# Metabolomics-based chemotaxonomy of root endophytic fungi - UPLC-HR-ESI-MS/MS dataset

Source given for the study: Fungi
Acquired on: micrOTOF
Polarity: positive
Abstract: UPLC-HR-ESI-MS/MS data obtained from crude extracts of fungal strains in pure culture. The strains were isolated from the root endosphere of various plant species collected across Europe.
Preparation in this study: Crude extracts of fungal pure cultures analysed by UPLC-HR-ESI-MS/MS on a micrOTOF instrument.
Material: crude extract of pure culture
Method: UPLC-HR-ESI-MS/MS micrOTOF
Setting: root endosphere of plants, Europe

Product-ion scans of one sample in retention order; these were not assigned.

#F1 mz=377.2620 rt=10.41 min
productMz = { 95.0816,95.0878,95.0940,102.1247,109.1074,122.0968,135.1290,156.9805,157.0760,162.1466,187.0029,188.7788,201.1659,230.1651,234.0062,251.1658,282.3009,315.2435,373.2131 };
rel_int = { 818,999,636,327,363,436,563,363,490,654,309,618,345,509,545,418,527,472,618 };

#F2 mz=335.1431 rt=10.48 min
productMz = { 95.0816,95.0878,102.1247,124.9910,132.0534,139.0102,142.9920,148.9847,150.9758,152.9801,156.9885,158.9839,159.0159,168.9780,174.9744,185.0021,198.0524,205.0580,209.1342,215.0256,322.3420 };
rel_int = { 360,330,323,294,257,198,228,206,228,301,999,485,228,279,287,433,235,257,257,220,198 };

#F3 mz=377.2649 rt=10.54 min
productMz = { 95.0754,95.0816,95.0878,95.0940,96.0812,96.0874,96.0937,102.1247,105.0658,105.0723,107.0869,123.1094,123.1165,123.1235,156.0907,157.0839,157.0919,157.0998,157.1078,170.0529,170.0612,170.0695 };
rel_int = { 279,534,496,217,263,318,256,225,263,256,225,209,341,256,225,410,999,991,465,302,318,240 };

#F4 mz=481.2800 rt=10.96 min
productMz = { 126.0511,126.0583,157.1158,157.1237,188.1250,196.1087,210.0720,210.0812,219.2180,251.1658,272.2232,272.2336,292.1057,355.2034,355.2154,355.2274,355.2393,411.6631,411.6888,411.7662,436.3645,481.2852 };
rel_int = { 327,260,243,252,260,227,269,252,243,277,327,319,243,462,537,462,269,940,940,504,252,999 };

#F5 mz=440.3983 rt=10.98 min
productMz = { 97.0548,97.0611,99.1115,102.1247,121.1093,121.1163,133.0844,133.0918,136.9438,136.9513,197.0348,208.1709,307.1212,391.2409,399.7664,411.6631,411.6888,411.7662,422.3887,422.4018,422.4409,440.3936 };
rel_int = { 159,148,170,165,165,198,176,198,148,154,159,154,209,154,159,395,351,263,176,181,170,999 };

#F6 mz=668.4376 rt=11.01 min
productMz = { 196.1265,196.1354,210.1273,210.1365,210.1457,210.1549,214.1418,214.1511,228.1462,228.1558,228.1654,314.1957,314.2070,327.2293,328.1951,328.2066,411.6631,411.6888,411.7662,649.8539,649.8863,649.9834 };
rel_int = { 548,566,548,999,973,548,345,424,433,645,442,371,318,327,371,433,601,601,495,530,672,424 };

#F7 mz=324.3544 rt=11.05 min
productMz = { 95.0816,95.0878,95.0940,95.1002,97.0611,97.0673,97.0924,97.0986,97.1049,121.0953,167.1255,167.1337,167.1419,174.9996,175.0080,183.9842,183.9928,186.2048,186.2134,186.2221,186.2308 };
rel_int = { 317,536,463,244,402,305,292,402,244,268,268,414,256,305,219,292,341,548,926,999,621 };

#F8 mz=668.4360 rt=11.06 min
productMz = { 100.1067,100.1130,100.1194,119.0840,120.0841,133.0625,135.1143,182.1453,186.9855,196.1265,210.1457,227.0252,314.2633,324.3635,328.2066,340.0357,342.3703,411.6631,411.6888,537.4521,649.8863,649.9834 };
rel_int = { 291,321,169,660,213,187,165,156,161,565,999,226,235,330,278,161,521,330,625,178,261,191 };

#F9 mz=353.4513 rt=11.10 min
productMz = { 95.0754,95.0816,95.0878,95.0940,96.0812,96.0874,96.0937,97.0924,97.0986,97.1049,99.0736,99.0799,109.0942,109.1008,110.0981,110.1048,110.1115,121.0883,121.0953,121.1023,186.2221,294.3025 };
rel_int = { 531,999,899,415,452,568,363,431,531,294,247,273,247,315,452,599,415,242,379,284,300,258 };

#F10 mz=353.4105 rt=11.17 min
productMz = { 95.0692,95.0754,95.0816,95.0878,95.0940,95.1002,97.0986,97.1049,107.0804,107.0869,109.0942,109.1008,109.1075,121.0883,121.0953,121.1023,121.1093,121.1163,135.1069,135.1143,135.1216,135.1290 };
rel_int = { 433,747,932,839,598,324,360,278,427,335,515,737,489,299,819,999,700,324,566,788,644,293 };

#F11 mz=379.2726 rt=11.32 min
productMz = { 97.0924,97.0986,107.0738,108.0948,109.0942,109.1008,109.1075,121.0883,121.0953,121.1023,121.1093,122.0968,122.1038,122.1108,125.1259,125.1330,136.1127,136.1201,159.1120,159.1201,252.1733,252.1834 };
rel_int = { 525,576,347,347,415,711,559,406,982,999,474,711,804,584,500,398,390,432,440,356,356,423 };

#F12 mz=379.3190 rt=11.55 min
productMz = { 95.0816,95.0878,95.0940,97.0924,97.0986,105.0658,107.0738,107.0804,107.0869,109.0942,109.1008,109.1075,109.1141,111.1201,159.0960,159.1040,159.1120,178.1559,178.1644,178.1729,178.1814,187.1332 };
rel_int = { 632,769,436,390,505,344,344,551,402,436,804,769,413,471,368,815,769,689,999,861,436,390 };

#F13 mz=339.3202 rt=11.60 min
productMz = { 95.0816,96.0812,97.0673,97.0924,97.0986,97.1049,105.0658,109.0876,109.0942,109.1008,109.1075,111.0732,111.0799,111.0866,111.1067,111.1134,111.1201,122.0968,139.1226,139.1301,148.9847,163.0050 };
rel_int = { 333,423,346,845,999,602,346,346,794,756,333,615,884,538,500,768,525,371,500,538,384,371 };

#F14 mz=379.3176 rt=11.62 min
productMz = { 96.0750,96.0812,96.0875,96.0937,136.0683,145.0957,159.1361,201.1570,209.1342,214.0117,253.1828,338.3864 };
rel_int = { 736,999,868,342,894,762,368,683,552,841,683,342 };

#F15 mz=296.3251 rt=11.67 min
productMz = { 115.9242,128.9915,149.9708,156.9964,158.0244,158.9839,160.9600,171.0898,171.9798,174.9996,184.8985,193.1230,198.9920,214.0117,215.9952,216.0232,219.1428 };
rel_int = { 333,357,380,761,345,999,309,333,309,523,309,488,642,785,785,392,392 };

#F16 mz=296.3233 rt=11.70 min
productMz = { 133.0918,139.9929,156.9805,158.0004,158.9839,167.9887,171.9715,171.9965,173.9678,198.9920,199.9787,200.9949,214.0210,216.0046,217.0045,219.0112 };
rel_int = { 156,130,634,135,204,143,191,130,130,999,152,430,308,239,139,148 };

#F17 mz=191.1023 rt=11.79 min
productMz = { 107.0409,107.0475,107.0541,107.0607,107.0672 };
rel_int = { 476,999,919,365,143 };

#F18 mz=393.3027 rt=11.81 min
productMz = { 113.0903,116.9865,133.9651,147.1455,158.1122,158.9839,160.9358,174.0180,217.8848,223.1567,227.1305,243.0791,313.2284,320.3270,350.3366 };
rel_int = { 595,999,595,500,714,785,523,523,547,452,476,571,428,428,523 };

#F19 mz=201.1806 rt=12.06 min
productMz = { 97.0548,97.0611,97.0673,102.1247,102.1311,102.1376,116.9178,116.9247,116.9315,116.9384 };
rel_int = { 526,789,552,605,762,421,552,999,841,342 };

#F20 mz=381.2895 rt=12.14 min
productMz = { 95.0754,95.0816,95.0878,95.0940,96.0812,96.0875,96.0937,97.0986,109.0942,109.1008,109.1075,111.1268,111.1335,111.1402,123.1094,124.1192,124.1262,124.1333,145.0957,145.1034,343.3111,343.3228 };
rel_int = { 614,999,898,495,467,678,532,312,367,559,358,293,412,293,348,358,367,330,339,339,312,302 };

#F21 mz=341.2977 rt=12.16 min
productMz = { 95.0692,95.0754,95.0816,95.0878,95.0940,95.1002,97.0924,97.0986,97.1049,97.1111,103.0639,103.0703,103.0768,103.0832,109.0876,109.0942,109.1008,109.1075,109.1141,111.1134,123.1024,123.1094 };
rel_int = { 355,710,999,961,682,388,273,562,502,268,213,295,295,235,218,491,628,349,202,213,218,224 };

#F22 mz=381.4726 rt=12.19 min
productMz = { 95.0754,95.0816,96.0875,100.0559,100.0622,105.0658,105.0723,109.0809,112.1131,112.1198,112.1266,121.0814,121.0884,123.1165,124.0767,124.0838,125.1046,125.1117,194.1924,252.1733,296.3325,296.3434 };
rel_int = { 673,836,591,469,591,550,652,550,734,999,693,489,550,550,591,571,714,816,489,591,652,469 };

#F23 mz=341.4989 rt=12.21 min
productMz = { 95.0754,95.0816,95.0878,95.0940,96.0812,96.0875,96.0937,97.0548,97.0611,97.0673,97.0924,97.0986,97.1049,99.0989,103.0510,103.0574,124.1050,124.1121,124.1192,149.1320,159.1281,159.1361 };
rel_int = { 414,976,999,601,312,421,219,180,343,320,250,398,297,187,273,187,351,406,242,195,289,211 };

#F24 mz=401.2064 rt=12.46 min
productMz = { 98.0711,98.0773,98.0836,99.0357,99.0420,102.1247,102.1311,102.1376,111.0398,111.0464,111.0531,155.1559,155.1638,161.1050,223.1947,223.2042,229.1450,231.0139,231.0235,243.0396,266.1588,266.1692 };
rel_int = { 437,666,458,437,583,708,999,562,479,749,458,395,479,520,520,603,479,520,395,458,687,666 };

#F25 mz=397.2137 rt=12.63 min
productMz = { 95.0754,95.0816,95.0878,97.0924,97.0986,109.1207,109.1274,121.1023,124.0767,124.0838,125.0833,125.0904,125.0975,125.1046,157.0919,165.1527,211.1320,211.1412,235.1443,249.1468,249.1568,252.2036 };
rel_int = { 329,483,318,538,461,318,351,362,318,340,637,999,801,362,340,318,351,329,362,461,362,362 };

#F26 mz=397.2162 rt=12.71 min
productMz = { 95.0444,95.0506,135.1217,149.0080,151.0227,157.0919,167.1009,171.1147,223.1283,226.1266,296.3107,311.2084,351.3240,352.3127,362.3853 };
rel_int = { 724,699,924,624,774,450,999,849,475,549,774,500,500,524,599 };

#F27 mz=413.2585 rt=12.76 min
productMz = { 102.1247,112.0459,137.9789,145.0957,148.9925,156.9805,158.9839,159.0159,189.9937,241.0240,269.0575,289.2040,297.3282,351.2883,411.6631,411.6889,411.7405 };
rel_int = { 640,369,337,239,185,195,217,293,282,315,174,228,282,532,956,999,174 };

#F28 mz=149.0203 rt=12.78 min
productMz = { 125.1543 };
rel_int = { 999 };

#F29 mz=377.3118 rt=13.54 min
productMz = { 102.1247,107.0870,121.0954,123.1165,125.0052,125.1330,127.0371,149.1321,157.0999,159.1121,185.1317,187.1419 };
rel_int = { 133,246,187,121,133,117,108,108,999,937,125,154 };
